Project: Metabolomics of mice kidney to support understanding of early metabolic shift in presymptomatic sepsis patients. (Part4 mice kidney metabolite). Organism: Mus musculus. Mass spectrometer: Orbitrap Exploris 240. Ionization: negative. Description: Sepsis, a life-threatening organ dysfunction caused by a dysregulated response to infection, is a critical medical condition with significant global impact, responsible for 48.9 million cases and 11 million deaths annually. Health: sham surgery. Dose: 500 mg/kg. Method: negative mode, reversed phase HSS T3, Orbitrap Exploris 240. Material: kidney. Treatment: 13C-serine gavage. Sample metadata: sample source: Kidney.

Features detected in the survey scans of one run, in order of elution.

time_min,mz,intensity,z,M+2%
4.85,386.204,7.0e4,-,-
4.85,277.086,5.5e4,-,-
4.86,307.856,1.2e5,-,-
4.86,309.109,1.0e5,-,-
4.86,357.251,9.9e4,-,-
4.86,231.099,4.3e4,-,-
4.89,197.808,1.5e5,-,-
4.89,238.875,1.3e5,-,-
4.89,148.879,1.0e5,-,-
4.89,283.856,9.0e4,-,-
4.89,228.846,8.6e4,-,-
4.89,153.913,8.3e4,-,-
4.89,133.907,8.0e4,-,-
4.89,279.944,7.1e4,-,-
4.89,304.151,7.0e4,-,-
4.89,240.872,5.1e4,-,-
4.89,258.146,4.7e4,-,-
4.89,145.051,4.4e4,-,-
4.89,210.879,4.2e4,-,-
4.90,161.850,1.9e5,-,-
4.90,209.834,1.6e5,-,-
4.90,195.811,1.3e5,-,-
4.90,257.819,1.1e5,-,-
4.90,167.928,1.1e5,-,-
4.90,269.916,7.4e4,-,-
4.90,265.890,6.8e4,-,-
4.90,165.844,6.5e4,-,-
4.90,349.119,5.9e4,-,-
4.90,226.900,5.5e4,-,-
4.90,289.973,5.3e4,-,-
4.90,285.853,5.2e4,-,-
4.90,315.168,4.9e4,-,-
4.90,279.905,4.3e4,-,-
4.92,162.042,1.2e5,-,-
4.93,353.929,3.4e5,-,-
4.93,227.067,2.7e5,-,-
4.93,341.060,2.6e5,-,-
4.93,363.958,1.8e5,-,-
4.93,263.044,1.1e5,-,-
4.93,119.036,9.9e4,-,-
4.95,129.936,2.9e5,-,-
4.95,163.847,2.1e5,-,-
4.95,144.923,1.4e5,-,-
4.95,219.863,1.4e5,-,-
4.95,251.104,1.3e5,-,-
4.95,173.926,1.2e5,-,-
4.95,119.908,1.1e5,-,-
4.95,187.873,1.0e5,-,-
4.95,123.878,9.1e4,-,-
4.95,85.947,8.6e4,-,-
4.95,213.873,8.1e4,-,-
4.95,199.805,8.0e4,-,-
4.95,213.915,6.7e4,-,-
4.95,201.889,6.5e4,-,-
4.95,352.853,5.1e4,-,-
4.95,101.934,4.9e4,-,-
4.95,302.136,4.9e4,-,-
4.95,143.884,4.7e4,-,-
4.95,259.816,4.2e4,-,-
4.98,211.918,1.9e5,-,-
4.98,123.902,1.4e5,-,-
4.99,237.088,2.8e5,-,-
4.99,383.114,2.1e5,-,-
4.99,382.011,4.9e4,-,-
5.01,338.015,2.0e5,-,-
5.01,290.013,1.0e5,-,-
5.01,414.034,5.6e4,-,-
5.01,291.021,4.6e4,-,-
5.01,348.995,4.4e4,-,-
5.02,496.242,9.9e4,-,-
5.02,257.914,8.5e4,-,-
5.03,245.097,1.2e5,-,-
5.04,401.967,2.8e5,1,29
5.04,385.257,9.5e4,-,-
5.04,348.018,8.3e4,-,-
5.04,395.932,7.1e4,-,-
5.05,413.003,2.9e5,1,24
5.05,335.061,1.5e5,-,-
5.05,118.993,1.4e5,-,-
5.05,589.073,1.4e5,-,-
5.05,427.915,1.3e5,-,-
5.05,429.912,1.2e5,-,-
5.05,588.066,1.1e5,-,-
5.05,270.084,1.1e5,-,-
5.05,339.838,7.1e4,-,-
5.05,414.944,6.0e4,-,-
5.06,145.051,3.0e5,-,-
5.06,431.063,1.5e5,-,-
5.06,135.032,1.0e5,-,-
5.06,157.931,9.2e4,-,-
5.06,366.998,8.2e4,-,-
5.06,205.035,7.8e4,-,-
5.06,185.947,7.1e4,-,-
5.06,408.001,6.5e4,-,-
5.06,143.952,5.5e4,-,-
5.06,512.929,4.9e4,-,-
5.06,191.020,4.6e4,-,-
5.07,459.997,3.3e5,1,-
5.07,484.936,2.9e5,-,-
5.07,485.944,1.8e5,-,-
5.07,486.933,1.6e5,-,-
5.07,449.968,1.6e5,-,-
5.07,237.092,1.5e5,-,-
5.07,487.941,1.1e5,-,-
5.07,504.994,9.3e4,-,-
5.07,428.059,8.8e4,-,-
5.07,294.086,8.8e4,-,-
5.07,415.231,8.6e4,-,-
5.07,559.922,8.6e4,-,-
5.07,520.913,7.9e4,-,-
5.07,500.999,7.8e4,-,-
5.07,494.965,7.0e4,-,-
5.07,522.910,6.5e4,-,-
5.07,289.973,6.5e4,-,-
5.07,527.985,5.0e4,-,-
5.07,476.041,4.7e4,-,-
5.07,544.947,4.6e4,-,-
5.09,386.139,2.5e5,-,-
5.09,272.162,1.4e5,-,-
5.11,267.099,2.2e5,-,-
5.11,237.934,6.5e4,-,-
5.11,227.905,6.3e4,-,-
5.12,282.084,2.3e5,-,-
5.12,486.221,4.2e4,-,-
5.13,432.124,3.3e5,-,-
5.13,354.107,1.5e5,-,-
5.13,330.167,1.3e5,-,-
5.13,332.031,1.3e5,-,-
5.13,311.974,1.1e5,-,-
5.13,322.003,1.0e5,-,-
5.13,318.131,9.3e4,-,-
5.13,329.183,7.5e4,-,-
5.13,313.971,7.0e4,-,-
5.14,327.986,2.5e5,-,-
5.14,428.215,8.9e4,-,-
5.14,300.041,7.6e4,-,-
5.14,301.050,7.4e4,-,-
5.14,290.013,6.5e4,-,-
5.14,414.034,5.0e4,-,-
5.15,278.115,2.2e5,-,-
5.15,237.088,1.4e5,-,-
5.16,344.076,1.3e5,1,-
5.16,294.110,1.3e5,-,-
5.16,316.151,4.3e4,-,-
5.18,235.082,1.9e5,-,-
5.18,360.141,8.0e4,-,-
5.18,91.912,6.6e4,-,-
5.19,221.947,3.5e5,-,-
5.19,251.079,2.6e5,-,-
5.19,197.902,2.4e5,-,-
5.19,385.972,1.2e5,-,-
5.19,144.923,1.2e5,-,-
5.19,375.943,1.2e5,-,-
5.19,173.926,1.2e5,-,-
5.19,187.873,1.0e5,-,-
5.19,396.001,9.3e4,-,-
5.19,223.902,9.1e4,-,-
5.19,303.913,9.0e4,-,-
5.19,199.899,9.0e4,-,-
5.19,119.908,8.2e4,-,-
5.19,153.913,7.0e4,-,-
5.19,377.940,6.9e4,-,-
5.19,283.856,6.6e4,-,-
5.19,189.870,6.5e4,-,-
5.19,213.873,6.5e4,-,-
5.19,182.046,6.3e4,-,-
5.19,265.890,5.3e4,-,-
5.19,275.919,5.2e4,-,-
5.19,115.921,4.5e4,-,-
5.19,101.934,4.4e4,-,-
5.20,343.198,9.9e4,-,-
5.20,485.284,7.5e4,-,-
5.20,465.787,7.4e4,1,-
5.20,656.715,5.4e4,-,-
5.20,301.057,4.6e4,-,-
5.21,132.868,3.2e5,-,-
5.21,123.902,1.3e5,-,-
5.21,307.856,1.2e5,-,-
5.21,373.173,9.2e4,-,-
5.21,257.914,7.8e4,-,-
5.21,338.859,6.7e4,-,-
5.21,123.878,5.9e4,-,-
5.21,357.225,5.6e4,-,-
5.22,219.863,1.1e5,-,-
5.22,133.907,8.1e4,-,-
5.22,252.916,5.0e4,-,-
5.22,141.913,4.6e4,-,-
5.22,210.885,4.2e4,-,-
5.23,308.125,1.9e5,-,-
5.23,226.900,4.5e4,-,-
5.23,122.894,4.2e4,-,-
5.24,332.031,1.8e5,-,-
5.24,322.002,1.5e5,-,-
5.24,311.974,1.4e5,-,-
5.26,195.811,1.1e5,-,-
5.26,511.793,8.3e4,-,-
5.26,248.904,7.7e4,-,-
5.26,213.915,7.2e4,-,-
5.26,289.934,4.7e4,-,-
5.27,281.114,1.6e5,-,-
